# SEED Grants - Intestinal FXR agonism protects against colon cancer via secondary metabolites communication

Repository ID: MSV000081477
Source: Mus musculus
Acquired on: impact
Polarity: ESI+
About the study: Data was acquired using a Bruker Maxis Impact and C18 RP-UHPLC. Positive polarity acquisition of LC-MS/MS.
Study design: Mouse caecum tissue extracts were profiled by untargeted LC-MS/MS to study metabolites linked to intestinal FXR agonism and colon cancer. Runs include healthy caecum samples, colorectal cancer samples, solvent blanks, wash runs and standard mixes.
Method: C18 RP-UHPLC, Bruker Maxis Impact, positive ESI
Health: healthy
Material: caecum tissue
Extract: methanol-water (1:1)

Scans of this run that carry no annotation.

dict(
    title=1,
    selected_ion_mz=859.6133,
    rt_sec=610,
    mz=[117.0919,175.1339,186.1231,233.1760,291.2178,389.2545,409.2714,438.2857,447.2939,467.3096,505.3380,525.3510,554.3729,621.4212,679.4634,737.5103,795.5492,853.5938],
    i=[0.96,0.93,0.69,0.90,0.55,0.77,1.00,0.57,0.87,0.89,0.96,0.69,0.87,0.76,0.72,0.69,0.73,0.69]
)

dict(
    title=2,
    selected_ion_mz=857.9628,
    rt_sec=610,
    mz=[117.0915,175.1335,233.1756,291.2184,389.2529,447.2957,467.3105,496.3323,505.3367,525.3524,554.3765,563.3798,612.4168,621.4219,679.4628,737.5068,795.5458,853.5906],
    i=[0.79,0.87,1.00,0.59,0.80,0.94,0.80,0.56,0.77,0.54,0.49,0.66,0.42,0.85,0.72,0.80,0.85,0.57]
)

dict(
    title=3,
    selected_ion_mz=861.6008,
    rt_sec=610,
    mz=[175.1354,233.1755,313.1985,389.2542,409.2686,438.2906,447.2951,467.3126,467.8119,496.3331,505.3362,525.3506,679.4663,737.5060,795.5469,841.9144,853.5933,861.5972],
    i=[0.22,0.18,0.16,0.28,0.23,0.19,0.27,0.31,0.20,0.24,0.20,0.24,0.19,0.17,0.22,0.21,0.24,1.00]
)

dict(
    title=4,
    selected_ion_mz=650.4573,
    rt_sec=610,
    mz=[175.1316,313.1984,380.2424,380.7475,389.2506,409.2725,410.2700,447.2954,496.3294,505.3387,525.3511,551.7197,563.3738,583.3890,621.4197,648.1125,648.4433,648.7797],
    i=[0.19,0.12,0.14,0.12,0.23,0.14,0.11,0.30,0.18,0.30,0.12,0.11,0.28,0.16,0.29,0.79,1.00,0.37]
)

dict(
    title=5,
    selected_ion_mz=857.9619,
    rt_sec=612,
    mz=[115.0760,117.0927,175.1342,233.1776,389.2527,438.2899,447.2966,467.3103,505.3396,525.3561,525.8559,554.3761,563.3820,621.4238,679.4637,737.5058,795.5521,853.5892],
    i=[0.49,0.60,0.90,0.90,0.80,0.52,1.00,0.68,0.70,0.62,0.69,0.52,0.63,0.74,0.75,0.69,0.58,0.54]
)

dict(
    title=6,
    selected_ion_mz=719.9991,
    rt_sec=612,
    mz=[101.0628,117.0921,175.1350,233.1738,389.2643,438.2928,447.2988,467.3114,493.3022,496.3309,496.8263,505.3419,548.3604,554.3806,609.3919,621.4166,670.4584,679.4644],
    i=[0.49,0.77,0.62,0.69,0.84,0.69,0.92,0.59,0.71,0.46,0.58,0.90,0.61,0.62,0.64,0.57,0.57,1.00]
)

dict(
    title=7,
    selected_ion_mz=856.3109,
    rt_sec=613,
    mz=[117.0931,175.1341,186.1251,233.1766,291.2190,389.2548,438.2897,447.2969,467.3136,496.3319,505.3390,563.3824,583.3950,621.4232,679.4667,737.5071,795.5483,853.5983],
    i=[0.65,1.00,0.35,0.65,0.39,0.52,0.32,0.74,0.36,0.50,0.77,0.66,0.34,0.62,0.66,0.41,0.57,0.34]
)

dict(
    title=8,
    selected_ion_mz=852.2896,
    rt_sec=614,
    mz=[115.0765,117.0916,175.1343,233.1782,291.2203,387.2383,389.2516,447.2922,496.3304,505.3406,554.3767,621.4194,738.5077,795.5499,848.8395,849.0825,849.5732,849.8278],
    i=[0.42,0.64,0.89,1.00,0.27,0.25,0.23,0.38,0.25,0.29,0.29,0.24,0.26,0.37,0.30,0.49,0.25,0.25]
)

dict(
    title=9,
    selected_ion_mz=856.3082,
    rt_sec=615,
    mz=[115.0768,117.0929,175.1344,186.1263,233.1772,389.2572,438.2937,447.2948,467.3098,505.3416,525.3513,563.3826,612.4142,621.4211,679.4659,737.5057,795.5513,853.5962],
    i=[0.38,0.85,1.00,0.37,0.83,0.50,0.53,0.74,0.45,0.79,0.32,0.63,0.41,0.58,0.65,0.67,0.66,0.57]
)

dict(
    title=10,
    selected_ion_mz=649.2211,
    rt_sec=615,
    mz=[175.1380,331.2178,380.2469,389.2547,409.2722,416.2779,447.2957,467.3161,496.3226,496.8319,505.3371,525.3631,525.8512,554.3719,563.3758,564.3819,583.3973,621.4183],
    i=[0.42,0.37,0.36,1.00,0.67,0.46,0.82,0.59,0.37,0.49,0.45,0.60,0.30,0.29,0.62,0.31,0.74,0.38]
)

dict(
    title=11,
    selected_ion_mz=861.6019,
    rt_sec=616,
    mz=[233.1748,389.2514,409.2691,438.2916,447.2963,467.3123,496.3352,505.3398,525.3541,554.3768,563.3821,583.3972,621.4217,679.4652,737.5093,795.5496,853.5908,861.6011],
    i=[0.22,0.26,0.23,0.31,0.32,0.36,0.40,0.30,0.28,0.29,0.24,0.22,0.24,0.22,0.23,0.25,0.21,1.00]
)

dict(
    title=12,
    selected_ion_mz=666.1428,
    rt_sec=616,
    mz=[117.0926,175.1354,233.1768,389.2540,390.2565,409.2708,438.2880,447.3015,467.8156,505.3392,525.3513,563.3868,564.3845,621.4233,622.0344,662.9614,663.2080,663.4628],
    i=[0.35,0.38,0.28,0.47,0.30,0.44,0.47,0.93,0.34,1.00,0.35,0.70,0.40,0.49,0.31,0.51,0.34,0.27]
)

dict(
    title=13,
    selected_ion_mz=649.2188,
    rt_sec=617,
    mz=[117.0913,389.2545,409.2727,438.2984,447.2972,467.3105,496.3391,503.3240,505.3351,525.8511,554.3736,563.3768,583.3907,583.8982,612.4204,612.9232,621.4202,641.4414],
    i=[0.42,0.46,0.54,0.45,1.00,0.46,0.88,0.43,0.82,0.33,0.49,0.45,0.41,0.31,0.30,0.42,0.84,0.37]
)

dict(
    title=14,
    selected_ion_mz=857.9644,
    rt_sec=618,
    mz=[117.0927,175.1343,233.1769,389.2539,409.2702,438.2919,447.2968,467.3113,496.3345,505.3395,525.3549,563.3819,583.3957,621.4247,679.4634,737.5078,795.5510,853.5911],
    i=[0.80,1.00,0.99,0.62,0.58,0.45,0.86,0.61,0.67,0.97,0.58,0.68,0.58,0.56,0.64,0.54,0.66,0.71]
)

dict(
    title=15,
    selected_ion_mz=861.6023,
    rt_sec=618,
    mz=[117.0915,175.1352,389.2562,438.2915,447.2973,467.3129,496.3347,505.3386,525.3537,554.3736,554.8791,583.3994,641.4390,679.4681,737.5079,795.5506,853.5948,861.6047],
    i=[0.19,0.19,0.20,0.31,0.25,0.30,0.29,0.22,0.32,0.22,0.17,0.25,0.20,0.24,0.24,0.21,0.24,1.00]
)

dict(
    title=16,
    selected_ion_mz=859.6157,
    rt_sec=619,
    mz=[117.0933,175.1357,186.1257,233.1774,389.2564,438.2911,447.2980,467.3115,496.3324,505.3396,525.3539,554.3796,583.3970,621.4250,679.4654,737.5095,795.5502,853.5894],
    i=[0.72,0.71,0.58,0.61,0.58,0.84,0.86,0.83,1.00,0.68,0.71,0.54,0.70,0.65,0.68,0.60,0.74,0.67]
)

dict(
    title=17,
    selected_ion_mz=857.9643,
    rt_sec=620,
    mz=[117.0925,175.1350,186.1257,233.1768,389.2529,409.2700,438.2916,447.2979,467.3121,496.3351,505.3386,525.3546,563.3812,621.4252,679.4661,737.5086,795.5502,853.5921],
    i=[0.68,1.00,0.57,0.75,0.69,0.56,0.55,0.82,0.79,0.65,0.79,0.54,0.68,0.62,0.82,0.71,0.68,0.79]
)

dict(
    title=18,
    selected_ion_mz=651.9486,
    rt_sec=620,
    mz=[351.2318,380.2486,389.2493,409.2686,438.2945,447.2941,467.3111,496.3300,496.8375,505.3406,525.3510,525.8575,554.3781,563.3826,583.4031,583.9071,621.4247,651.9485],
    i=[0.15,0.13,0.16,0.18,0.20,0.36,0.20,0.23,0.14,0.24,0.26,0.16,0.17,0.25,0.20,0.18,0.23,1.00]
)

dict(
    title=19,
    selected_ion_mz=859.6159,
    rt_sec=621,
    mz=[117.0931,175.1359,233.1760,389.2564,409.2685,438.2922,447.2954,467.3126,496.3321,505.3378,525.3541,554.3748,563.3809,621.4257,679.4664,737.5059,795.5535,853.5902],
    i=[0.59,0.67,0.65,0.63,0.54,0.79,1.00,0.73,0.66,0.77,0.64,0.59,0.69,0.53,0.60,0.64,0.68,0.62]
)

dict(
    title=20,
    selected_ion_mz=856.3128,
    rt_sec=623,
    mz=[117.0927,157.1242,175.1350,186.1257,233.1765,389.2553,438.2918,447.2962,467.3104,496.3318,505.3399,525.3561,563.3828,621.4250,679.4656,737.5094,795.5509,853.5942],
    i=[0.83,0.39,0.88,0.56,1.00,0.71,0.51,0.90,0.46,0.47,0.71,0.39,0.66,0.69,0.64,0.65,0.61,0.52]
)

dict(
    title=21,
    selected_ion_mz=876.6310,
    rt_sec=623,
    mz=[115.0758,117.0918,157.1238,175.1348,233.1775,387.2365,389.2535,438.2966,445.2788,447.2986,503.3186,525.3549,554.3763,677.4474,737.5059,853.6016,874.3405,874.5910],
    i=[1.00,0.87,0.61,0.97,0.94,0.54,0.56,0.89,0.66,0.59,0.55,0.56,0.57,0.71,0.68,0.57,0.60,0.88]
)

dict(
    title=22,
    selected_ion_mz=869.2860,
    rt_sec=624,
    mz=[115.0773,117.0908,157.1242,175.1344,186.1255,233.1777,357.1474,389.2606,447.2954,467.3096,475.2920,505.3315,533.3331,563.3798,591.3806,621.4301,795.5513,853.5956],
    i=[0.38,0.85,0.35,0.55,0.47,1.00,0.32,0.32,0.49,0.42,0.35,0.42,0.33,0.43,0.40,0.52,0.38,0.47]
)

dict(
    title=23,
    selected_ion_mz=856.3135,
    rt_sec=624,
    mz=[117.0926,175.1351,186.1261,233.1768,389.2560,438.2921,447.2977,467.3120,496.3362,505.3383,525.3549,554.3766,563.3812,621.4253,679.4690,737.5134,795.5515,853.5966],
    i=[0.74,0.97,0.52,1.00,0.54,0.52,0.66,0.43,0.50,0.68,0.47,0.41,0.69,0.52,0.52,0.60,0.68,0.67]
)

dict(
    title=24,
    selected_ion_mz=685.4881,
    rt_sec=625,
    mz=[117.0925,371.2553,389.2515,438.7859,447.2975,448.3002,467.3159,496.3339,505.3457,525.3655,545.3662,554.3685,554.8751,563.4071,598.4011,621.4274,679.4655,683.4567],
    i=[0.95,0.37,0.79,0.29,1.00,0.39,0.51,0.40,0.93,0.37,0.29,0.33,0.32,0.42,0.33,0.83,0.46,0.32]
)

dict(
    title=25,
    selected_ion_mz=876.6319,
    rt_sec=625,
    mz=[115.0766,157.1233,175.1368,185.1165,233.1774,313.2056,387.2381,389.2601,437.2832,445.2795,447.2944,561.3671,563.3843,583.3929,619.4074,737.5107,793.5401,874.5969],
    i=[1.00,0.53,0.51,0.34,0.52,0.28,0.42,0.33,0.28,0.48,0.30,0.41,0.31,0.38,0.29,0.35,0.51,0.64]
)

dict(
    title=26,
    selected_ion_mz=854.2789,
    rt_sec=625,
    mz=[115.0779,117.0914,157.1246,175.1353,186.1266,233.1771,291.2216,313.2019,389.2534,438.2922,447.2948,505.3399,563.3801,621.4244,679.4675,737.5112,795.5473,796.5542],
    i=[0.25,0.71,0.42,1.00,0.23,0.86,0.35,0.30,0.43,0.23,0.72,0.80,0.52,0.57,0.56,0.59,0.50,0.22]
)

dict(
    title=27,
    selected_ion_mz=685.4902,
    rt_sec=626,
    mz=[115.0762,117.0920,313.2064,331.2126,389.2522,390.2592,409.2715,424.2791,447.3017,467.3156,467.8161,505.3354,525.3560,563.3810,621.4239,622.4304,679.4617,680.4674],
    i=[0.36,0.29,0.28,0.38,0.57,0.37,0.33,0.29,1.00,0.42,0.30,0.55,0.37,0.51,0.56,0.32,0.31,0.28]
)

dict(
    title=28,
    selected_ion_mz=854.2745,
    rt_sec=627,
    mz=[115.0769,117.0921,157.1245,175.1347,233.1776,291.2200,349.2621,389.2563,447.2981,505.3389,506.3422,525.3556,563.3834,621.4254,622.4238,679.4661,737.5069,795.5513],
    i=[0.22,0.78,0.29,1.00,0.80,0.36,0.17,0.36,0.55,0.52,0.16,0.18,0.45,0.42,0.17,0.32,0.42,0.44]
)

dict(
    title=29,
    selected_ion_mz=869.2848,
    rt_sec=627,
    mz=[115.0775,117.0919,175.1358,233.1781,389.2583,417.2498,447.2947,554.3738,563.3857,583.3970,621.4240,649.4142,679.4650,737.5076,795.5506,796.5538,853.5952,866.6027],
    i=[0.32,0.72,1.00,0.87,0.32,0.22,0.22,0.37,0.33,0.27,0.24,0.23,0.32,0.31,0.22,0.29,0.47,0.27]
)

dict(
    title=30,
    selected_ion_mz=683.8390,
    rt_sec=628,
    mz=[99.0821,175.1332,233.1740,331.2118,389.2580,409.2708,429.2853,438.2994,438.8065,447.2929,505.3413,506.3466,525.8599,554.3801,563.3791,621.4259,679.4691,680.4702],
    i=[0.18,0.36,0.24,0.28,0.69,0.32,0.17,0.37,0.17,0.50,1.00,0.21,0.21,0.18,0.65,0.60,0.48,0.20]
)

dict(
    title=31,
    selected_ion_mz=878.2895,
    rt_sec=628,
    mz=[115.0778,117.0923,175.1360,233.1760,387.2370,445.2783,447.3024,496.3328,503.3302,561.3693,619.4082,677.4414,795.5490,861.2646,875.6071,875.9479,876.2786,876.6145],
    i=[0.42,0.80,0.53,0.44,0.40,0.43,0.29,0.35,0.45,0.30,0.30,0.30,0.36,0.66,0.59,1.00,0.84,0.60]
)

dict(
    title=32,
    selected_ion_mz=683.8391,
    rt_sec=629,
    mz=[175.1331,233.1773,351.2267,380.2461,389.2566,409.2675,438.2943,447.2971,467.3157,496.3348,505.3357,506.3496,525.8559,563.3874,621.4237,622.4351,679.4701,680.4842],
    i=[0.61,0.43,0.34,0.33,0.68,0.51,0.43,0.96,0.35,0.42,0.63,0.42,0.31,0.58,0.65,0.45,1.00,0.36]
)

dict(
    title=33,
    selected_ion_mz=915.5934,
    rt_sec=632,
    mz=[175.1345,186.1285,233.1781,409.2755,447.2967,467.3107,505.3357,525.3546,641.9386,737.5067,795.5671,853.5962,860.9357,861.2686,861.6069,861.9365,862.2732,911.6348],
    i=[0.10,0.05,0.08,0.05,0.05,0.06,0.05,0.06,0.06,0.06,0.08,0.06,0.59,1.00,0.58,0.46,0.12,0.06]
)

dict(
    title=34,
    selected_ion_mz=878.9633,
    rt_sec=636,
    mz=[117.0918,175.1348,233.1772,389.2538,409.2732,447.2978,467.3083,503.3288,505.3520,554.3716,583.3929,612.4230,621.4224,795.5483,853.5801,860.9316,861.2727,875.9427],
    i=[0.65,0.82,0.67,0.62,0.47,0.68,0.38,0.54,0.45,0.36,0.59,0.36,0.46,0.59,0.46,1.00,0.76,0.51]
)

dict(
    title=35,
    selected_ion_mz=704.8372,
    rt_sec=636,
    mz=[175.1382,331.2122,380.2419,389.2563,429.2865,438.2911,447.2964,448.3044,467.3130,496.3291,505.3396,554.3830,563.3788,565.3843,621.4331,679.4651,680.4706,702.9897],
    i=[0.58,0.38,0.52,1.00,0.53,0.97,0.82,0.51,0.63,0.52,0.44,0.46,0.82,0.39,0.75,0.80,0.40,0.38]
)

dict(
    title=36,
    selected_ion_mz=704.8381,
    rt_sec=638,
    mz=[117.0906,175.1385,389.2588,409.2716,429.2887,438.3037,438.7953,447.2966,467.3059,467.8183,496.3380,505.3403,554.3764,563.3762,621.4167,622.4249,679.4644,680.4831],
    i=[0.36,0.53,0.70,0.41,0.39,0.46,0.31,1.00,0.31,0.32,0.40,0.81,0.29,0.81,0.48,0.34,0.84,0.28]
)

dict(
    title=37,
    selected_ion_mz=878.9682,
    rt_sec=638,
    mz=[117.0940,175.1363,233.1757,387.2358,389.2563,409.2745,447.3033,467.3125,505.3374,554.3717,561.3666,621.4183,679.4670,737.5034,795.5504,853.5881,860.9355,861.2706],
    i=[0.63,0.71,0.82,0.77,1.00,0.43,0.61,0.77,0.66,0.82,0.49,0.92,0.55,0.45,0.43,0.68,0.46,0.60]
)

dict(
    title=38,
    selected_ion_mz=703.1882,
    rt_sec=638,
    mz=[115.0740,117.0913,233.1793,291.2159,389.2556,409.2711,438.2940,438.7900,447.2934,467.3120,496.3338,505.3384,506.3478,563.3889,621.4266,622.4224,679.4623,699.7369],
    i=[0.42,0.90,0.40,0.37,0.90,0.50,0.66,0.41,0.70,0.37,0.51,0.47,0.42,0.55,1.00,0.39,0.60,0.52]
)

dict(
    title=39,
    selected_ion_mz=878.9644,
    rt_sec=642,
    mz=[117.0937,157.1225,175.1355,233.1771,389.2555,409.2733,438.2924,447.2997,496.8404,505.3400,525.3585,554.3822,563.3817,621.4237,679.4645,737.5099,795.5478,853.5966],
    i=[0.55,0.68,0.91,0.91,0.96,0.53,0.52,0.80,0.54,0.92,1.00,0.82,0.94,0.87,0.93,0.68,0.76,0.71]
)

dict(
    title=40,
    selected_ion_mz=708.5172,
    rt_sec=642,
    mz=[233.1766,439.2082,467.8073,495.2701,496.2727,551.3334,552.3344,553.3456,607.3973,608.3978,609.4100,621.4314,663.4603,664.4630,679.4777,706.1525,706.4863,706.8236],
    i=[0.06,0.14,0.06,1.00,0.34,0.81,0.29,0.08,0.89,0.47,0.09,0.06,0.56,0.26,0.08,0.34,0.45,0.33]
)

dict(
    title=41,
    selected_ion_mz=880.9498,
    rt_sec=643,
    mz=[117.0925,175.1359,233.1776,409.2709,438.2924,447.2952,467.3149,496.3352,505.3380,525.3572,563.3780,583.3956,621.4218,679.4667,737.5135,795.5507,853.5966,880.9534],
    i=[0.24,0.18,0.34,0.22,0.20,0.36,0.26,0.33,0.20,0.29,0.27,0.30,0.23,0.21,0.17,0.21,0.28,1.00]
)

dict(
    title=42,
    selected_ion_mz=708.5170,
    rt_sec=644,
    mz=[117.0900,439.2086,440.2086,447.2919,495.2695,496.2719,497.2754,551.3341,552.3386,553.3402,607.3958,608.3950,663.4603,664.4649,665.4683,706.1501,706.4918,706.8267],
    i=[0.09,0.21,0.06,0.07,1.00,0.29,0.07,0.90,0.28,0.09,0.64,0.32,0.39,0.23,0.06,0.13,0.21,0.09]
)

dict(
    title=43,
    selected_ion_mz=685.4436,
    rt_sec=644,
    mz=[117.0917,380.2533,447.3037,453.2949,477.2980,496.2768,497.2780,505.3417,525.8644,540.3626,554.3673,569.3867,569.8799,609.4083,651.4573,679.4700,683.8524,685.4432],
    i=[0.02,0.02,0.02,0.03,0.01,0.01,0.02,0.03,0.02,0.03,0.03,0.02,0.02,0.01,0.01,0.02,0.01,1.00]
)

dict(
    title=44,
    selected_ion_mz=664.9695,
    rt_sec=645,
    mz=[117.0906,389.2572,409.7784,416.2716,438.2903,447.2949,467.3172,495.2755,496.3440,505.3316,525.3552,551.3333,554.3737,554.8807,583.3967,583.9050,621.4233,641.4420],
    i=[0.43,0.40,0.37,0.32,0.42,0.79,0.56,1.00,0.43,0.49,0.75,0.56,0.64,0.38,0.64,0.32,0.67,0.45]
)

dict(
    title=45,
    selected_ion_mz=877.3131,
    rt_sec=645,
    mz=[117.0926,175.1355,233.1766,291.2187,389.2529,409.2705,447.3000,467.3085,496.3364,505.3410,525.3561,554.3734,563.3837,621.4261,679.4691,737.5068,795.5528,853.5944],
    i=[0.94,1.00,0.72,0.45,0.77,0.57,0.96,0.63,0.58,0.82,0.78,0.54,0.67,0.65,0.76,0.88,0.57,0.78]
)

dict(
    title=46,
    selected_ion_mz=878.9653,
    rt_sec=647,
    mz=[117.0924,175.1353,389.2573,409.2696,438.2916,447.2988,467.3130,496.3343,505.3408,525.3610,554.3738,563.3841,583.3978,621.4256,679.4642,737.5072,795.5538,853.5933],
    i=[0.68,1.00,0.65,0.61,0.64,0.97,0.81,0.66,0.67,0.59,0.56,0.74,0.57,0.82,0.73,0.83,0.61,0.59]
)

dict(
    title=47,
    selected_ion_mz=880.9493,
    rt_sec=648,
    mz=[175.1371,233.1778,389.2553,409.2746,438.2957,438.7904,447.2963,467.3136,496.3348,496.8394,505.3407,525.3568,525.8596,583.3994,621.4288,737.5120,795.5531,880.9491],
    i=[0.21,0.25,0.28,0.22,0.27,0.20,0.27,0.24,0.29,0.18,0.21,0.29,0.19,0.28,0.23,0.29,0.23,1.00]
)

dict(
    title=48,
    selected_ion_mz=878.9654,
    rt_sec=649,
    mz=[117.0917,175.1352,233.1765,389.2541,409.2732,438.2914,447.2993,467.3167,496.3339,505.3414,525.3555,554.3741,563.3840,621.4219,679.4715,737.5089,795.5477,853.5934],
    i=[0.64,1.00,0.72,0.60,0.46,0.65,0.58,0.53,0.59,0.46,0.43,0.56,0.54,0.49,0.56,0.59,0.47,0.52]
)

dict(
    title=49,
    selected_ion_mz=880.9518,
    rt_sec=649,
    mz=[175.1357,389.2546,409.2729,438.2944,447.2960,467.3126,496.3351,525.3545,525.8544,554.3769,563.3802,612.4274,670.4611,679.4708,737.5115,795.5551,853.5941,880.9521],
    i=[0.21,0.23,0.18,0.21,0.25,0.19,0.22,0.25,0.16,0.20,0.18,0.20,0.16,0.23,0.26,0.21,0.29,1.00]
)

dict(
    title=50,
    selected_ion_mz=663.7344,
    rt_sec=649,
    mz=[233.1799,313.2001,389.2536,409.2734,438.2948,447.2986,467.3139,496.3369,497.3383,505.3416,525.3586,525.8523,554.3786,563.3810,583.3944,621.4254,641.4421,641.9431],
    i=[0.45,0.46,0.63,0.32,0.57,1.00,0.45,0.45,0.42,0.66,0.69,0.33,0.46,0.62,0.38,0.61,0.32,0.36]
)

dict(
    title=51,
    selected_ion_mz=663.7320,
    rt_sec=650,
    mz=[175.1362,233.1762,389.2564,409.2694,438.2942,447.2985,448.2943,467.3159,496.3354,496.8338,505.3418,525.3568,525.8564,554.3770,563.3859,583.3950,621.4305,641.4562],
    i=[0.51,0.41,0.83,0.92,0.68,0.94,0.40,1.00,0.89,0.61,0.48,1.00,0.55,0.91,0.91,0.49,0.71,0.60]
)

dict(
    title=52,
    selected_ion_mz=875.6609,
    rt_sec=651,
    mz=[115.0771,117.0924,175.1358,186.1258,233.1767,291.2193,389.2534,447.2973,496.3340,505.3430,563.3851,583.3983,621.4251,679.4682,737.5117,795.5503,796.5565,853.5950],
    i=[0.33,0.77,1.00,0.32,0.67,0.34,0.58,0.68,0.37,0.41,0.39,0.29,0.47,0.46,0.44,0.43,0.29,0.47]
)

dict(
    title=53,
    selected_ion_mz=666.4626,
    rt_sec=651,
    mz=[175.1339,331.2126,380.2449,389.2567,409.2711,438.2906,447.3044,467.3142,496.3407,505.3396,525.3566,554.3738,554.8782,563.3892,583.3944,621.4307,622.4316,666.4590],
    i=[0.20,0.18,0.18,0.36,0.34,0.23,0.27,0.41,0.26,0.21,0.31,0.29,0.32,0.27,0.23,0.35,0.21,1.00]
)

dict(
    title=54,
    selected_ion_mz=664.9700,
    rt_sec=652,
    mz=[117.0928,389.2558,409.2753,438.2863,447.2948,467.3192,467.8130,496.3372,496.8415,505.3377,525.3585,525.8544,554.3807,554.8781,563.3817,583.4042,612.4135,621.4284],
    i=[0.57,0.91,0.76,0.49,0.88,0.49,0.40,0.40,0.62,1.00,0.90,0.41,0.68,0.50,0.90,0.47,0.42,0.63]
)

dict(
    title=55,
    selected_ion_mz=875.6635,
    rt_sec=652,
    mz=[117.0922,175.1352,186.1258,233.1774,291.2207,389.2531,438.2928,447.2996,496.3357,505.3416,554.3769,563.3821,583.3976,621.4240,679.4682,737.5074,795.5509,853.5964],
    i=[1.00,0.92,0.33,0.61,0.35,0.35,0.35,0.58,0.38,0.64,0.43,0.48,0.35,0.60,0.65,0.48,0.44,0.55]
)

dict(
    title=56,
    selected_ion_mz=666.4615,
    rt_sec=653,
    mz=[313.2018,380.2502,389.2546,409.2667,438.2871,447.2979,467.3095,496.3336,505.3426,525.3572,525.8625,554.3748,563.3828,583.3997,583.9022,612.4240,621.4221,666.4626],
    i=[0.21,0.20,0.46,0.23,0.16,0.38,0.36,0.26,0.42,0.37,0.26,0.24,0.27,0.32,0.22,0.17,0.28,1.00]
)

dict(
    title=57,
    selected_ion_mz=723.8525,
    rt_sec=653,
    mz=[115.0757,117.0940,175.1367,233.1767,380.2454,389.2561,409.2694,447.3012,448.3025,467.3178,496.3399,505.3415,525.3568,563.3828,621.4257,622.4266,679.4706,680.4677],
    i=[0.39,0.53,0.37,0.55,0.32,0.67,0.44,0.72,0.34,0.42,0.46,0.80,0.57,1.00,0.57,0.42,0.92,0.33]
)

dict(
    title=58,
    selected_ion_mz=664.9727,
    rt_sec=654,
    mz=[117.0922,380.2542,389.2556,409.2730,409.7737,438.2946,447.2975,467.3174,467.8215,496.3376,505.3443,525.3546,554.3774,554.8774,563.3810,583.9026,612.4253,621.4264],
    i=[0.44,0.58,0.71,0.53,0.41,0.77,0.79,0.95,0.42,0.59,1.00,0.66,0.47,0.44,0.67,0.42,0.42,0.68]
)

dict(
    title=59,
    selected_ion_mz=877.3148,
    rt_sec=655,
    mz=[117.0932,175.1352,186.1277,233.1774,409.2712,438.2923,447.2994,467.3137,496.3333,505.3391,525.3569,554.3755,563.3823,621.4268,679.4676,737.5148,795.5525,853.5969],
    i=[0.80,0.88,0.58,0.97,0.64,0.65,1.00,0.77,0.67,0.91,0.73,0.54,0.73,0.69,0.74,0.68,0.69,0.90]
)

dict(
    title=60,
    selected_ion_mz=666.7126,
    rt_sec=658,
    mz=[389.2574,409.2724,438.2950,447.2996,467.3164,496.3356,496.8358,505.3404,506.3442,525.3574,525.8632,554.3799,554.8734,563.3842,583.3958,621.4229,641.4398,666.7119],
    i=[0.48,0.36,0.25,0.64,0.30,0.34,0.30,0.37,0.35,0.43,0.25,0.48,0.31,0.44,0.62,0.30,0.48,1.00]
)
